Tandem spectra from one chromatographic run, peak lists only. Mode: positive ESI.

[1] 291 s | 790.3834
410.163|6
409.159|38
405.213|25
404.203|55
389.184|10
388.181|30
387.181|100
268.091|8
267.125|16
266.121|6
265.101|5
174.095|6
153.098|7
147.063|5
129.054|8
121.066|10
119.050|7
105.070|33

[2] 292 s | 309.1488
309.152|100
307.162|13
293.209|14
255.100|11
227.110|13
222.064|11
216.100|12
215.060|13
207.078|13
199.161|13
191.123|16
179.063|14
163.073|11
162.061|12
157.062|12
152.054|18
107.054|18
95.050|13

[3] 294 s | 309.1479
309.145|100
307.130|10
307.094|9
277.111|14
266.040|16
252.114|8
240.076|16
222.029|10
209.120|21
184.971|14
173.094|13
162.059|11
137.057|8
133.095|9
132.085|22
131.043|8
123.045|13
93.073|11

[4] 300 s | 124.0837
124.087|100
124.037|12
123.077|12

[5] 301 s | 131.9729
86.096|100

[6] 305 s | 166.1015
166.099|100
162.003|32
124.090|34
124.077|18
102.974|5

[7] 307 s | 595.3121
595.306|100
593.381|16
593.294|17
580.328|13
576.360|24
421.254|15
409.162|26
359.155|21
341.235|32
335.014|16
300.997|19
295.144|16
286.920|20
277.192|33
221.134|16
175.105|21
121.057|26
115.085|10

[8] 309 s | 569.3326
569.341|100
566.345|18
552.051|17
482.980|20
423.219|27
418.725|35
415.247|22
413.270|18
407.241|20
387.947|22
387.244|25
371.211|28
290.252|18
285.083|22
266.081|20
245.131|30
243.137|18
195.105|28

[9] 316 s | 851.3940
849.258|3
807.997|19
675.986|3
561.957|2
558.289|2
439.206|3
438.195|24
437.261|5
437.194|100
433.243|3
391.940|2
351.075|5
248.916|3
228.899|3
227.930|3
207.063|2
172.077|3
115.078|3

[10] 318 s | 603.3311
586.335|13
585.327|41
583.348|8
567.305|14
416.241|31
415.233|100
397.224|22
325.250|9
317.208|9
314.145|13
290.112|9
246.140|8
228.135|22
227.125|50
225.116|10
189.119|12
171.090|10
103.049|9

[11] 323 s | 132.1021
132.101|100
86.096|40

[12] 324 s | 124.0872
124.088|100
107.056|12
83.059|7

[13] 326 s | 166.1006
162.009|100
161.975|20
143.992|28
125.081|30
124.086|22
102.972|25
102.958|23
84.956|13

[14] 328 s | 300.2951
283.284|17
283.181|2
282.279|100
281.051|10
263.205|10
263.076|7
257.247|14
252.273|9
252.073|12
241.245|10
221.050|11
187.007|10
137.096|13
111.048|14

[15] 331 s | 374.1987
351.146|12
311.220|8
271.121|4
256.245|23
255.236|16
239.117|6
238.111|11
237.109|100
219.108|8
214.163|10
120.050|8
119.049|65

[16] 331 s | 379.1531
379.151|100
377.233|7
362.262|6
345.172|7
341.093|6
314.974|4
281.213|8
212.117|7
211.241|6
169.116|6
167.038|10

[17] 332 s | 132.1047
132.101|100
121.965|12
91.054|15
86.098|17

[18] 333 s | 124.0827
124.086|100
91.955|22

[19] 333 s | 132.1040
132.106|100
100.924|4
98.927|8
88.080|20
87.103|14
86.098|21

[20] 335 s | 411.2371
411.232|100
409.091|5
395.191|12
353.166|8
305.078|17
301.851|13
291.181|11
285.968|13
279.047|20
234.971|15
229.065|16
193.075|21
184.076|19
142.120|6

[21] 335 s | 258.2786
258.282|100
241.019|16
221.188|5
198.113|5
197.131|7
183.099|10
169.030|11
121.090|7

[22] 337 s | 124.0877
124.229|2
124.086|100
124.037|32
123.079|11

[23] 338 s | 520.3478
518.298|13
505.499|3
437.000|8
421.118|9
375.210|9
344.106|6
309.166|13
259.962|7
233.981|11
229.920|8
201.165|10
191.139|12
189.122|9
184.072|100
180.076|11
152.008|11
124.085|9

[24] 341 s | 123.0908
113.965|100

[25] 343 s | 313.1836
313.187|100
311.122|27
296.293|26
293.209|47
275.200|24
257.074|6
192.091|29
191.158|11
168.041|26
161.103|22
155.107|40
125.060|19
110.104|34

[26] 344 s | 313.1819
313.183|100
296.289|14
295.184|45
278.287|17
277.212|17
276.266|16
270.181|20
237.109|16
231.073|20
189.130|22
183.210|13
171.122|15
169.032|29
166.099|14
141.089|21
109.024|22
99.123|32
91.058|31

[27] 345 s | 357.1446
357.147|100
355.307|9
355.192|9
350.201|11
334.211|9
333.292|8
333.199|18
332.289|14
323.235|11
315.181|14
309.200|8
297.098|12
296.300|11
235.088|11
187.127|14
147.110|14
121.096|12
113.021|15

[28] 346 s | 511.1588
509.258|73
493.264|62
468.082|65
428.787|49
425.307|68
403.010|58
377.116|82
359.249|57
337.097|59
331.210|61
318.249|81
312.049|66
227.134|72
189.140|58
163.109|93
149.128|73
131.066|100
111.079|64

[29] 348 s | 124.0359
124.087|100
124.039|36

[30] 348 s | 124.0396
124.086|100
124.037|21
123.094|8
123.060|15

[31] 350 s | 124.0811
124.088|100
124.052|18
124.037|31
123.093|12

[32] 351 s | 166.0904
107.204|22
84.958|100

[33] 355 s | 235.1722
217.124|29
213.922|36
212.996|33
212.011|57
149.006|61
86.097|100

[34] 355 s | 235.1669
235.170|100
212.988|8
209.106|2
199.063|6
193.085|4
187.004|3
179.109|9
134.061|6
125.034|10
101.093|6

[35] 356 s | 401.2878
401.291|100
399.360|16
399.173|15
353.227|8
336.172|13
307.201|10
298.296|8
297.287|5
296.294|40
296.262|11
281.057|11
226.043|9
141.001|11

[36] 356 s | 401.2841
401.287|100
399.361|15
399.317|4
399.173|8
396.233|2
385.229|2
383.272|4
367.172|3
327.312|5
320.096|3
313.005|5
297.928|3
296.293|16
280.007|5
206.897|2
157.019|5
140.906|4
137.056|5

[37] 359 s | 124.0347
124.150|9
124.088|100
124.037|39
123.956|4
123.086|19

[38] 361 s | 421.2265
401.322|13
343.930|6
343.268|9
342.276|22
341.271|100
339.800|7
299.062|12
257.214|19
152.081|20
118.119|15
99.989|13

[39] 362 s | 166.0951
166.097|100
149.020|15
143.982|10
131.066|8
126.973|20
125.987|22

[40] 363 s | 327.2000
323.958|24
310.304|32
285.158|74
269.074|49
241.190|51
231.085|44
222.196|100
174.135|42
151.109|68
91.052|74

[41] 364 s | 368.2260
366.279|15
366.149|25
346.209|50
345.207|100
333.249|15
329.207|11
328.194|31
327.198|64
309.190|10
296.993|14
285.042|10
283.134|17
245.075|15
161.144|4
153.093|21

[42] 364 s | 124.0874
124.087|100
106.065|6

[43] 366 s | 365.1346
365.132|100
347.238|7
345.176|11
331.089|11
325.236|19
325.043|11
313.337|5
305.254|8
241.149|9
161.012|15
141.990|12
105.004|7
91.054|13

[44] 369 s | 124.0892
124.086|100
124.034|29
123.090|9
123.043|4

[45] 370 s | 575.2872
575.284|100
570.306|11
537.347|11
457.909|11
455.330|11
428.339|11
371.160|14
342.833|10
277.116|14
270.908|11
251.937|12
228.130|17
173.077|12
153.091|20
133.087|13
117.089|10
99.078|14
89.053|13

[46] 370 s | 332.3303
332.328|100
330.190|5
315.251|6
298.252|5
295.239|5
293.114|4
291.201|4
261.075|5
243.160|4
241.273|12
240.268|24
240.243|4
225.992|6
222.926|3
215.181|5
191.064|4
145.094|5
91.055|15

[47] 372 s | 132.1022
132.102|100
86.097|26

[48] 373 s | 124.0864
124.197|3
124.171|4
124.087|100
124.036|38
123.409|1
123.089|14

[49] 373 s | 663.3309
661.451|50
643.391|54
600.900|100
515.358|55
356.217|51
293.223|84
283.114|49
275.197|66
258.050|69
256.152|60
227.128|59
225.104|61
223.114|81
206.004|49
201.127|92
177.110|80
144.075|61
109.066|69

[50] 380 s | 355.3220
355.319|46
353.290|19
353.195|22
332.305|51
331.299|100
296.304|23
296.271|21
295.270|23
295.189|17
251.286|27
245.220|22
245.049|29
205.004|23
178.094|28
177.092|44
167.103|29
132.089|28
117.072|24

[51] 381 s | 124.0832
124.086|100
84.958|13

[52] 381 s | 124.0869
124.087|100
115.962|4

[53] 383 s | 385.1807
383.238|76
369.123|53
367.338|50
359.233|53
347.180|74
325.344|56
324.330|82
324.259|50
297.292|60
277.088|64
244.996|100
237.139|69
211.089|15
191.101|68
106.072|81

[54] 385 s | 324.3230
324.324|100
307.085|12
285.282|13
267.017|17
248.237|11
239.108|11
212.033|13
170.100|13
169.117|11
117.091|19
107.966|15

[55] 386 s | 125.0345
84.958|100

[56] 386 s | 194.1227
176.976|71
135.045|100

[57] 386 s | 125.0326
125.029|72
120.984|100

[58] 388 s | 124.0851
124.088|100
109.948|7
107.063|3

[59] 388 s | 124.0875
124.278|3
124.087|100
124.033|28

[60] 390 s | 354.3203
354.316|100
351.323|21
350.311|8
333.308|30
332.829|11
332.364|23
332.307|44
331.303|94
331.270|14
314.299|24
313.291|61
273.219|17
212.157|18
117.073|13
109.100|21
102.992|8
99.062|18
95.016|26

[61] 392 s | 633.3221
617.407|49
613.432|56
590.265|50
559.036|52
468.252|79
459.282|76
441.339|45
415.199|100
403.922|56
367.264|77
334.107|65
319.174|49
289.133|58
265.164|96
265.110|55
255.132|50
219.975|73
177.115|88

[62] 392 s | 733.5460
733.555|100
467.252|21
435.227|27
433.271|23
399.247|28
397.242|21
397.062|41
393.208|43
382.032|30
379.262|31
375.293|21
321.016|24
227.133|26
194.084|29
178.079|22
177.107|26
134.088|29
89.065|30

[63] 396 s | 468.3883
468.394|69
454.367|8
452.369|34
451.361|100
415.317|8
407.358|7
407.328|6
353.219|8
283.177|23
257.242|16
243.044|8
221.920|7
213.208|9
196.128|9
177.108|11
169.043|11
133.085|31
89.061|25

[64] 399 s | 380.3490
366.703|4
365.335|10
364.323|23
363.321|100
363.286|18
357.062|9
321.060|10
320.992|10
278.934|10
249.257|12
205.128|15
193.082|12
177.108|12
175.151|12
150.036|14
133.089|20
109.020|15
107.067|12

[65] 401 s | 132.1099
87.099|23
86.096|100

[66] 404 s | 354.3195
354.318|69
352.312|8
349.303|9
336.261|6
333.296|6
332.313|14
331.302|100
314.287|8
313.289|10
303.270|11
258.243|6
209.108|8
170.012|6
147.081|17
131.086|15
113.081|9
113.027|7
95.012|9

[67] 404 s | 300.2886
300.293|100
283.262|11
263.240|24
259.205|9
258.176|11
257.251|9
255.967|9
245.234|13
240.227|3
239.199|6
239.079|11
197.066|13
197.037|6
167.048|15
165.052|9
156.024|16
95.088|13

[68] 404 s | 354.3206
354.317|75
349.311|12
332.302|22
331.301|100
317.294|9
313.288|26
297.282|11
295.274|5
275.241|5
269.227|7
257.227|11
254.088|9
253.282|9
252.207|7
225.201|8
152.010|15
147.081|23
113.078|9

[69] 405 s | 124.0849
124.087|100
107.055|6

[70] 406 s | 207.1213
207.124|100
190.101|19
167.014|17
166.096|26
165.108|6
148.088|28
124.084|28

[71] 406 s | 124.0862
124.087|100
115.959|4

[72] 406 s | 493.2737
491.341|6
453.332|5
451.325|5
415.322|3
414.901|3
414.330|29
413.715|4
413.323|100
411.210|5
408.719|3
277.047|8
265.164|6
259.033|7
197.028|7
143.102|5
105.068|10

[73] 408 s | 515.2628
515.269|100
513.392|15
513.344|14
513.208|9
432.067|12
398.943|13
395.319|8
347.977|12
330.838|7
306.033|5
305.718|5
222.053|10
179.123|11
144.954|14
110.115|12

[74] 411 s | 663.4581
663.465|100
503.306|11
457.380|11
457.343|11
456.229|15
417.302|11
377.287|10
367.209|10
313.208|10
283.269|13
273.141|11
251.130|9
225.102|12
223.204|9
205.145|14
171.020|9
136.079|9
135.079|12

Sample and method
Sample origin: Homo sapiens
Instrument: maXis
Preparation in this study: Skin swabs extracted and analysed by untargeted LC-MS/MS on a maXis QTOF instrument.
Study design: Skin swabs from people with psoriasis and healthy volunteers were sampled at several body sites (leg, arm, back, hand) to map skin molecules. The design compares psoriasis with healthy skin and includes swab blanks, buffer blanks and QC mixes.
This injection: clinical group: healthy; material: skin swab
Dataset: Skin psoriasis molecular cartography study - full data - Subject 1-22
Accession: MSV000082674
